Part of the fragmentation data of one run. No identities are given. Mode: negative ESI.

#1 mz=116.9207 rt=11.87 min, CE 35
100.925:6%, 99.925:100%

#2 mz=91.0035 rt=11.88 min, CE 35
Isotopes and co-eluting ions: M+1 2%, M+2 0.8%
88.523:100%, 61.687:93%, 61.685:100%, 59.358:84%, 53.771:87%, 50.258:83%

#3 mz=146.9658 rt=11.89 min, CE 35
61.988:100%

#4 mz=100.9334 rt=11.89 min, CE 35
93.600:90%, 71.472:93%, 70.257:93%, 63.760:73%, 57.297:92%, 54.967:100%

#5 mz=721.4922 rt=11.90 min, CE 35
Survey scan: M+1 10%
721.494:100%, 257.239:12%, 256.236:36%, 255.234:79%, 254.220:95%, 253.217:90%, 171.006:4%, 152.996:19%, 149.979:4%, 78.959:9%

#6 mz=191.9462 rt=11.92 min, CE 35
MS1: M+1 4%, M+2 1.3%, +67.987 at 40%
163.951:7%, 61.988:100%

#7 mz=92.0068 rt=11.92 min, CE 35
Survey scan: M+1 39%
90.482:82%, 85.640:76%, 74.259:90%, 73.106:100%, 67.632:86%, 64.286:87%, 61.594:98%

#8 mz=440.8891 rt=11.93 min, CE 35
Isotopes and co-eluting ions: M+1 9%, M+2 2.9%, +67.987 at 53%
311.168:15%, 304.914:53%, 174.956:100%, 146.961:42%

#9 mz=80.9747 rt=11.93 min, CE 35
71.500:100%, 57.200:84%

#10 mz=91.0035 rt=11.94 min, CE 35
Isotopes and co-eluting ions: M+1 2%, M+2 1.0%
82.808:91%, 70.274:100%, 66.746:94%, 60.309:91%

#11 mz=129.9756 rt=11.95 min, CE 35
61.988:100%

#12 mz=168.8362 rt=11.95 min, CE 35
168.836:100%, 160.953:4%, 95.053:5%, 56.895:4%

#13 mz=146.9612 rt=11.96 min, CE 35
61.988:100%

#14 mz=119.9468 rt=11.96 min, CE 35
61.988:100%

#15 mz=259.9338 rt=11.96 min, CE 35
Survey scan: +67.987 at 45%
191.946:40%, 163.951:14%, 150.004:5%, 146.961:6%, 100.933:5%, 61.988:100%

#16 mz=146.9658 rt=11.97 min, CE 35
61.988:100%

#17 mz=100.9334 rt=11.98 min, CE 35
63.949:98%, 55.138:98%, 50.127:100%

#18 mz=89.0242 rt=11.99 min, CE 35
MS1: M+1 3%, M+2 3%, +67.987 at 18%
89.024:100%, 85.028:17%, 62.333:17%, 61.138:18%, 60.492:15%, 59.641:16%, 55.514:18%, 54.188:17%

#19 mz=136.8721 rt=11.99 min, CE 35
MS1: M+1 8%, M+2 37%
124.973:42%, 93.034:100%, 90.029:40%, 85.902:43%, 72.981:38%, 62.984:41%

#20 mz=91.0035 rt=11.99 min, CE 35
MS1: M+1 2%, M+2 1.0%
79.080:89%, 77.827:91%, 69.683:77%, 67.663:84%, 66.523:74%, 62.518:81%, 62.053:97%, 55.111:81%, 53.634:81%, 51.525:100%

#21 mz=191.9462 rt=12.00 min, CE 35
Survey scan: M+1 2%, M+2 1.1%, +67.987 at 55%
163.951:6%, 61.988:100%

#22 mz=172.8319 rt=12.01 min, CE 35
172.830:100%, 150.018:7%, 135.897:6%, 128.877:14%

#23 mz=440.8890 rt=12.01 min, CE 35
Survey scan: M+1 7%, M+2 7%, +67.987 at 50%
311.169:8%, 304.914:52%, 174.956:100%, 146.961:39%

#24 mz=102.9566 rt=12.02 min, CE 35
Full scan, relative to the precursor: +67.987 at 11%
60.441:83%, 59.014:100%, 54.326:90%

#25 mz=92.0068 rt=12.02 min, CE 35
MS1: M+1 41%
89.408:79%, 80.498:94%, 78.201:80%, 72.990:94%, 59.048:78%, 58.294:81%, 56.793:100%, 56.560:82%, 55.889:87%, 52.476:83%

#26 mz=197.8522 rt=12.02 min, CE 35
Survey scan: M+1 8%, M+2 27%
61.988:100%

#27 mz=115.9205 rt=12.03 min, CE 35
115.920:64%, 99.926:100%, 83.930:4%, 74.024:4%

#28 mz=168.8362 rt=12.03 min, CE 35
168.836:100%, 141.606:6%, 115.727:6%, 88.576:7%, 86.505:6%, 81.008:6%, 64.151:6%, 61.988:7%, 53.214:6%

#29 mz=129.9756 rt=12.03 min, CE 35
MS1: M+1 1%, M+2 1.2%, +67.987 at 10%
61.988:100%

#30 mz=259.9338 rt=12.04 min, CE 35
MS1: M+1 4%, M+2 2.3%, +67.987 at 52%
191.946:48%, 163.951:17%, 146.961:6%, 61.988:100%

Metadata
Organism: Vibrio cholerae
Mass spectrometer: Thermo Fusion Orbitrap
Study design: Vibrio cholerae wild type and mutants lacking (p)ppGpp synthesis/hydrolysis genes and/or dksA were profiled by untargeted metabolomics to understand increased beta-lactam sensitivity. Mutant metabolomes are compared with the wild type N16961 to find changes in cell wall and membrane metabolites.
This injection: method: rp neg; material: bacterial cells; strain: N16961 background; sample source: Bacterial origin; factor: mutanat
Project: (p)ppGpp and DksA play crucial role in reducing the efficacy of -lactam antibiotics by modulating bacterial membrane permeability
